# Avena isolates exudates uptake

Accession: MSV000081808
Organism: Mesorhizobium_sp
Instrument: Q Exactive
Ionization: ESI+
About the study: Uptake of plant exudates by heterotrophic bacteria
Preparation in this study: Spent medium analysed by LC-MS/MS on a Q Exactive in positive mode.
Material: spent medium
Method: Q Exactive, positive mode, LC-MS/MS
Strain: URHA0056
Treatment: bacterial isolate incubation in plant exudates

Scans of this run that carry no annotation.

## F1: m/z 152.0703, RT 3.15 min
strong (>30%): 134.060
medium (5-30%): 58.066 59.074 105.058 120.045 133.052 152.071
weak (<5%): 80.050 104.050 124.076

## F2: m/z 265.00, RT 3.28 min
strong (>30%): 223.977 241.988 265.004
medium (5-30%): 256.003
weak (<5%): 196.968

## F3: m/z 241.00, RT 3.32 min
strong (>30%): 241.004
medium (5-30%): 213.993 223.977 232.004
weak (<5%): 89.902 95.995 112.883 223.999

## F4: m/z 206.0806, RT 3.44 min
strong (>30%): 116.053 120.045 149.024 161.060 206.081
medium (5-30%): 57.071 69.035 133.065 138.055 148.076

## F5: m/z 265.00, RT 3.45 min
strong (>30%): 223.977 241.988 265.004
medium (5-30%): 256.003

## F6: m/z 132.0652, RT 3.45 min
strong (>30%): 60.045
medium (5-30%): 73.029 86.097 132.066
weak (<5%): 72.045 85.029 86.061 91.055 105.070 114.056

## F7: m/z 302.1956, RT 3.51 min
strong (>30%): 102.092 302.196
medium (5-30%): 123.117
weak (<5%): 79.874

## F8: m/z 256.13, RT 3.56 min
strong (>30%): 174.149
medium (5-30%): 156.140 196.061 256.131
weak (<5%): 60.045 107.050

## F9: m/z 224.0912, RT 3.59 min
strong (>30%): 224.092
medium (5-30%): 60.045 72.045 88.040 107.050 122.060 161.060
weak (<5%): 90.056 178.086 206.082

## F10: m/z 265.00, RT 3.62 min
strong (>30%): 223.977 241.988
medium (5-30%): 256.004
weak (<5%): 196.967

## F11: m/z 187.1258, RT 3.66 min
strong (>30%): 88.022 187.127
medium (5-30%): 69.034 83.086
weak (<5%): 51.039

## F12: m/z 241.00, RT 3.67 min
strong (>30%): 241.004
medium (5-30%): 60.045 213.993 223.979 232.004

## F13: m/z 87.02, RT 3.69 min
strong (>30%): 69.993 87.020
medium (5-30%): 70.066

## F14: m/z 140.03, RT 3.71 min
strong (>30%): 121.040
medium (5-30%): 112.088 122.044
weak (<5%): 78.035 83.086 93.045 112.076

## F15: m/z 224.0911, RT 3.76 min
strong (>30%): 224.092
medium (5-30%): 60.045 72.045 88.040 107.050 122.061 161.060
weak (<5%): 120.045 178.086 206.082

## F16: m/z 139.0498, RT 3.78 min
strong (>30%): 121.040 139.051
weak (<5%): 93.045 95.061 122.043

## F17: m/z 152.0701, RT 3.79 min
strong (>30%): 134.060 152.071
medium (5-30%): 58.066 59.074
weak (<5%): 89.061 91.055

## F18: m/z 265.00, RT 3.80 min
strong (>30%): 223.977 241.988 265.004
medium (5-30%): 256.004
weak (<5%): 196.967

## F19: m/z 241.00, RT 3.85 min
strong (>30%): 241.004
medium (5-30%): 213.993 223.977 232.004
weak (<5%): 60.045 95.873 123.149 155.103

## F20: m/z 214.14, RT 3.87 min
strong (>30%): 214.141
medium (5-30%): 88.077 187.148

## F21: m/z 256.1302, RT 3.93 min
strong (>30%): 174.149
medium (5-30%): 156.139 256.132
weak (<5%): 92.130 98.097 175.153 200.981 228.866 245.853

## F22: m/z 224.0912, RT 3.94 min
strong (>30%): 224.092
medium (5-30%): 60.045 72.045 88.040 107.050 122.061 161.060 206.082
weak (<5%): 120.045 165.055

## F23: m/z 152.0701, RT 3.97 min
strong (>30%): 134.060 152.071
medium (5-30%): 58.066 59.074 81.071 91.055 133.065
weak (<5%): 89.061 135.109

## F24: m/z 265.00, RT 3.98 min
strong (>30%): 223.977 241.988 265.004
medium (5-30%): 256.004
weak (<5%): 196.967

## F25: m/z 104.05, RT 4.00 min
strong (>30%): 61.041
medium (5-30%): 60.082 62.930 104.046
weak (<5%): 53.040 85.101

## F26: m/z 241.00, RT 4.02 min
strong (>30%): 213.993 241.004
medium (5-30%): 223.977 232.004
weak (<5%): 60.045 114.015 141.931

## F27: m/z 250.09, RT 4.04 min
strong (>30%): 98.985 232.083 241.988
medium (5-30%): 59.050 135.056 223.978

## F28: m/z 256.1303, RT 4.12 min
strong (>30%): 174.149
medium (5-30%): 98.097 156.139 256.131
weak (<5%): 175.153

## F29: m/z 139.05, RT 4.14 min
strong (>30%): 121.040 139.050
medium (5-30%): 83.086 84.045 94.029 95.061 111.056 112.040 112.076
weak (<5%): 83.061

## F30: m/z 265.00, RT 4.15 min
strong (>30%): 223.977 241.988 265.004
medium (5-30%): 256.003

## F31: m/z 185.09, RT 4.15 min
strong (>30%): 185.093
medium (5-30%): 102.092
weak (<5%): 53.198 56.131 60.343 75.549 82.540 112.076

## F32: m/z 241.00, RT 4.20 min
strong (>30%): 241.004
medium (5-30%): 213.993 223.977 232.003
weak (<5%): 205.003

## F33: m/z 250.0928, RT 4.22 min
strong (>30%): 98.985 232.083 241.988 250.093
medium (5-30%): 71.095 98.916 135.056 148.062 176.149 223.977

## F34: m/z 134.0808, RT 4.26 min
strong (>30%): 74.061
medium (5-30%): 56.051 98.097 134.082
weak (<5%): 73.065 88.040 116.071 116.107

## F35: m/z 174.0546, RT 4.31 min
strong (>30%): 174.055
weak (<5%): 59.050 65.927 83.009 98.097 98.985 114.091 128.071 156.139

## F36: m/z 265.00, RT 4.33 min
strong (>30%): 223.977 241.988 265.004
medium (5-30%): 256.003

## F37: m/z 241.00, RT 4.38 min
strong (>30%): 241.004
medium (5-30%): 213.992 223.978 232.004
weak (<5%): 61.074 78.983 98.928

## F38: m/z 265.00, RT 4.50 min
strong (>30%): 223.977 241.988 256.004 265.004
weak (<5%): 196.966

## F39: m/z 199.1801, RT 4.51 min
strong (>30%): 74.097
medium (5-30%): 58.066 69.071 100.076 111.118 199.181
weak (<5%): 72.045 83.086 123.117 169.979

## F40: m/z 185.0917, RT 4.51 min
strong (>30%): 102.092 185.092
medium (5-30%): 103.095 167.082
weak (<5%): 137.071

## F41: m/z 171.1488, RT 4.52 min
strong (>30%): 72.045 89.072 171.150
medium (5-30%): 83.086

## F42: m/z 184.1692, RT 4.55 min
strong (>30%): 102.092
medium (5-30%): 184.170
weak (<5%): 103.095

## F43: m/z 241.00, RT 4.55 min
strong (>30%): 241.004
medium (5-30%): 213.993 223.977 232.003
weak (<5%): 118.050 142.166

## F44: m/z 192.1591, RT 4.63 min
strong (>30%): 174.149 192.160
medium (5-30%): 59.050 98.097 156.139
weak (<5%): 51.997 53.977 61.041 88.040 175.153

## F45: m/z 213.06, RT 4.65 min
strong (>30%): 88.077 153.028 213.060
medium (5-30%): 83.023 142.020

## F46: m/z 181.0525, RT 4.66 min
strong (>30%): 69.034
medium (5-30%): 71.050 87.027 99.045 133.032 163.043
weak (<5%): 65.006 75.027 117.037 181.054

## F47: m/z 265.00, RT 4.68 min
strong (>30%): 223.977 241.988 256.003
weak (<5%): 196.966

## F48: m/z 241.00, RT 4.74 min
strong (>30%): 213.994 232.005
medium (5-30%): 77.101 223.977

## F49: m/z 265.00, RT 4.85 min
strong (>30%): 223.978 241.988 256.004 265.004
weak (<5%): 196.967 223.998

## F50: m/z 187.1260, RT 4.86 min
strong (>30%): 88.022 100.076 187.127
medium (5-30%): 83.086
weak (<5%): 72.046 102.029 104.118 105.049 141.872 142.140

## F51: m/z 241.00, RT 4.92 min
strong (>30%): 241.004
medium (5-30%): 121.029 213.993 222.076 223.979 232.004
weak (<5%): 95.863

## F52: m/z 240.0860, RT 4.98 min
strong (>30%): 165.055 222.076 240.087
medium (5-30%): 71.014 121.029 147.044 204.066 213.993 223.978 232.004

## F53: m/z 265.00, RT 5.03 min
strong (>30%): 223.977 241.988 256.003 265.004
weak (<5%): 109.029

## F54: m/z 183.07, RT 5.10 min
strong (>30%): 102.092
medium (5-30%): 83.050 101.060 165.058
weak (<5%): 71.050 183.068

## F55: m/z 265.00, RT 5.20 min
strong (>30%): 223.977 241.988 265.004
medium (5-30%): 256.004
weak (<5%): 196.966

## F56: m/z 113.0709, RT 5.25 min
strong (>30%): 71.061 96.069 113.072
medium (5-30%): 68.050 95.061
weak (<5%): 72.065 97.072

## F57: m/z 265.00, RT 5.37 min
strong (>30%): 223.977 241.988
medium (5-30%): 256.004

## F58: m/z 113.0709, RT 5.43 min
strong (>30%): 95.061 113.071
medium (5-30%): 68.050 71.061 96.069
weak (<5%): 69.035

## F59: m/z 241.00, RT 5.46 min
strong (>30%): 241.004
medium (5-30%): 213.993 223.977 232.004
weak (<5%): 60.045 69.957 97.029 116.922 121.065

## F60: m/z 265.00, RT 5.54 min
strong (>30%): 223.977 241.988 256.004 265.004
weak (<5%): 196.966

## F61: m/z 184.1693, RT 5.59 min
strong (>30%): 102.092 128.107
medium (5-30%): 72.045 184.170
weak (<5%): 85.066 103.095 129.111

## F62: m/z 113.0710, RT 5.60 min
strong (>30%): 95.061 113.071
medium (5-30%): 68.050
weak (<5%): 69.034 79.055 96.064

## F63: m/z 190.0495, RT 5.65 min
strong (>30%): 162.055 190.050
medium (5-30%): 149.024
weak (<5%): 102.056 130.065 144.139 163.059

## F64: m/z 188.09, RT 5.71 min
strong (>30%): 100.076
medium (5-30%): 88.022 101.080 128.071 146.081
weak (<5%): 81.034 129.055 188.092

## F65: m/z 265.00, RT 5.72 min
strong (>30%): 223.977 241.988 265.004
medium (5-30%): 256.003
weak (<5%): 196.967

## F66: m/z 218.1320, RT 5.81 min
strong (>30%): 218.133
medium (5-30%): 72.082 128.071
weak (<5%): 86.097 97.102 111.045 144.066 159.117 169.106 173.080

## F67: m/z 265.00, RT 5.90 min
strong (>30%): 223.977 241.988
medium (5-30%): 256.004

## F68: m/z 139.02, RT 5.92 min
strong (>30%): 69.009
medium (5-30%): 96.020
weak (<5%): 93.071 111.056

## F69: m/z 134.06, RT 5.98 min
strong (>30%): 106.066 134.060
medium (5-30%): 57.035 69.035 73.029 79.055 91.055 93.071 107.086 116.050

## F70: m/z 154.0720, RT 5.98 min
strong (>30%): 126.078 154.073
medium (5-30%): 136.062
weak (<5%): 95.061 109.052 127.081 137.046

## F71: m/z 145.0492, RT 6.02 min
strong (>30%): 69.034 85.029 97.029
medium (5-30%): 55.019 57.035 61.030 81.034 99.045 109.029 121.967

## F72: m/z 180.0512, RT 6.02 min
strong (>30%): 137.046 180.052
medium (5-30%): 107.050 112.051
weak (<5%): 74.097 124.076 138.050 163.025

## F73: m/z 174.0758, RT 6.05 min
strong (>30%): 84.045 174.077
medium (5-30%): 55.019 57.035 61.029 85.029 91.040 96.045 115.040 132.048

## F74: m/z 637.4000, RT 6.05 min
strong (>30%): 134.060 152.071
medium (5-30%): 151.063
weak (<5%): 205.159 223.169 469.331 637.399

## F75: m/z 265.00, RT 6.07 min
strong (>30%): 223.977 241.988
medium (5-30%): 256.004
weak (<5%): 196.966

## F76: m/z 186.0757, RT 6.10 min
strong (>30%): 56.051 81.034 98.061 112.076 116.071 126.055 140.071 144.066 186.077
medium (5-30%): 88.022

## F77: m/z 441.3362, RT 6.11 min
strong (>30%): 95.086 119.086 147.117 175.148 185.133 199.149 203.144 205.159 423.326 441.336

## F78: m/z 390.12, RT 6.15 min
strong (>30%): 105.034 136.040 268.082
medium (5-30%): 71.086 149.024 240.066
weak (<5%): 97.029 106.037 154.050 167.035

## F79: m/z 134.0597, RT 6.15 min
strong (>30%): 106.066 134.060
medium (5-30%): 57.035 69.034 73.029 79.055 91.055 93.071 107.086 116.050

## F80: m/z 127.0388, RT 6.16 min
strong (>30%): 69.034 81.034 97.029 99.045 109.029 127.039
medium (5-30%): 53.040 55.019 71.050 85.029

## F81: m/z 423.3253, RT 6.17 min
strong (>30%): 199.148 423.327
medium (5-30%): 95.086 119.086 147.117 173.133 175.148 203.144 205.159 405.315

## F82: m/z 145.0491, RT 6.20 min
strong (>30%): 69.034 85.029 97.029
medium (5-30%): 57.035 61.029 81.034 87.045 109.029 121.967 127.040

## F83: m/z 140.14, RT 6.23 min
strong (>30%): 58.066
medium (5-30%): 140.144
weak (<5%): 59.069 112.076

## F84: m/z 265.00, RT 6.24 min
strong (>30%): 223.977 241.988 256.004 265.004
weak (<5%): 196.966

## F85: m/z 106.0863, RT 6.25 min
strong (>30%): 58.066 106.087
medium (5-30%): 88.077 89.084
weak (<5%): 60.045 79.055

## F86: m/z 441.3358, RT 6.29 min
strong (>30%): 95.086 119.086 175.149 187.148 199.149 203.143 205.159 223.170 423.326 441.338

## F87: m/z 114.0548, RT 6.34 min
strong (>30%): 68.050
medium (5-30%): 95.061 114.056
weak (<5%): 53.003 55.019 57.071 69.034 69.054 85.029 97.029

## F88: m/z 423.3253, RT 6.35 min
strong (>30%): 423.327
medium (5-30%): 95.086 107.086 119.086 147.117 175.148 187.149 199.148 203.144 205.160

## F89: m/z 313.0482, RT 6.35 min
strong (>30%): 210.022 212.038
medium (5-30%): 197.015 313.050
weak (<5%): 74.025 91.055 166.050 180.012 211.027 213.040

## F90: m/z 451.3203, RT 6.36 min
strong (>30%): 95.086 147.117 187.148 205.159 213.128 231.139 451.321
medium (5-30%): 107.086 149.133 185.132

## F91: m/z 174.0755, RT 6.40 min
strong (>30%): 84.045 86.061 86.097 114.056 174.077
medium (5-30%): 85.029 115.039 132.066 146.060 158.061

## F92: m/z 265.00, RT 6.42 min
strong (>30%): 223.977 241.988 265.004
medium (5-30%): 256.004

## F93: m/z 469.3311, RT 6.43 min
strong (>30%): 187.149 205.159 223.170 231.139 469.332
medium (5-30%): 95.086 133.102 145.102 147.117 175.149

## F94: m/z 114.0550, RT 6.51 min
strong (>30%): 68.050 114.056
medium (5-30%): 55.019 69.034 82.066 85.029 86.061 95.061
weak (<5%): 69.054 97.029

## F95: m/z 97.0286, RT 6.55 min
strong (>30%): 97.029
medium (5-30%): 69.034
weak (<5%): 53.003 70.066 71.014

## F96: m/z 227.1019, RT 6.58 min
strong (>30%): 70.066 181.098 209.093
medium (5-30%): 84.045 86.097 227.102
weak (<5%): 60.045 210.096

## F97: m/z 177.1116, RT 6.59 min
strong (>30%): 57.071 85.066
medium (5-30%): 88.022 103.076 149.023 159.102
weak (<5%): 57.034 58.074 86.069 130.123

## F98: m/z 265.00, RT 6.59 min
strong (>30%): 223.977 241.988 265.004
medium (5-30%): 256.003
weak (<5%): 196.967

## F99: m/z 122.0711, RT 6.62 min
strong (>30%): 95.061 122.072
medium (5-30%): 68.050 81.046 81.071 82.053
weak (<5%): 79.055

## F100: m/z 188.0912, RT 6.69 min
strong (>30%): 84.045 170.082
medium (5-30%): 88.022 96.082 124.076 142.086 161.071 188.092
weak (<5%): 70.066 143.028

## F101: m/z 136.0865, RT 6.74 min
strong (>30%): 95.061 136.087
medium (5-30%): 69.046 82.053
weak (<5%): 68.050 91.055 96.064 107.061 109.076

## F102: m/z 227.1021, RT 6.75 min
strong (>30%): 70.066 181.097 209.092
medium (5-30%): 84.045 227.103
weak (<5%): 60.045 86.097 114.962 155.054 210.095

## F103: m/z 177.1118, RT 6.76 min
strong (>30%): 57.071 85.066
medium (5-30%): 88.023 103.076 149.024 159.102
weak (<5%): 57.035

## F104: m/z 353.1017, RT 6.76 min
strong (>30%): 85.066 87.045 159.102 177.112 279.066 353.102
medium (5-30%): 103.076 293.082 321.076 335.092

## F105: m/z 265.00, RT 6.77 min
strong (>30%): 223.977 241.988 265.004
medium (5-30%): 256.003
weak (<5%): 196.966

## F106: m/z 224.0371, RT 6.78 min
strong (>30%): 120.045 178.032 224.038
medium (5-30%): 192.066
weak (<5%): 69.071 86.991 105.001 121.049 208.769 212.854

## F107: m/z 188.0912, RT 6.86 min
strong (>30%): 84.045 170.081
medium (5-30%): 88.022 124.076 142.086 171.085 188.092
weak (<5%): 83.086 96.081 114.055

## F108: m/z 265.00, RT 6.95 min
strong (>30%): 223.977 241.988 265.004
medium (5-30%): 256.004

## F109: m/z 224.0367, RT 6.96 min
strong (>30%): 120.045 178.033 224.038
medium (5-30%): 69.071
weak (<5%): 58.996 78.908 120.996 123.142

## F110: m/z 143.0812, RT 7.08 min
strong (>30%): 62.061 81.046 95.061 125.071 143.082
medium (5-30%): 59.074 60.045 83.086 114.895 125.108

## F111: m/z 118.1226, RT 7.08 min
strong (>30%): 100.113 118.123
medium (5-30%): 58.066 72.082 74.097
weak (<5%): 59.074 91.055 101.116

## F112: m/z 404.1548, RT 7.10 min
strong (>30%): 91.055 193.086 211.097
medium (5-30%): 137.060 141.019
weak (<5%): 105.066 160.142 185.138 194.090 299.058

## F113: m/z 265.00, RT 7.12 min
strong (>30%): 223.977 241.988
medium (5-30%): 256.003
weak (<5%): 196.967

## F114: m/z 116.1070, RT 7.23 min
strong (>30%): 70.066 74.061 98.097 116.108
medium (5-30%): 55.055 56.051 58.066 60.045 81.071 88.077

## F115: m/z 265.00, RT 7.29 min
strong (>30%): 241.988
medium (5-30%): 157.896 165.996 223.977 248.192 256.003
weak (<5%): 97.009

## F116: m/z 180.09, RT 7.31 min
strong (>30%): 98.976 116.986 180.088
medium (5-30%): 105.034 134.997
weak (<5%): 102.962 113.922 121.029 140.002

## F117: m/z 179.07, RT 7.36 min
strong (>30%): 105.034
medium (5-30%): 57.035 79.055 123.044 179.071
weak (<5%): 88.022 106.038

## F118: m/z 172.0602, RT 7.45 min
strong (>30%): 126.055 128.035 154.050 172.061
medium (5-30%): 82.030 82.066 84.045 89.072 98.061 100.040
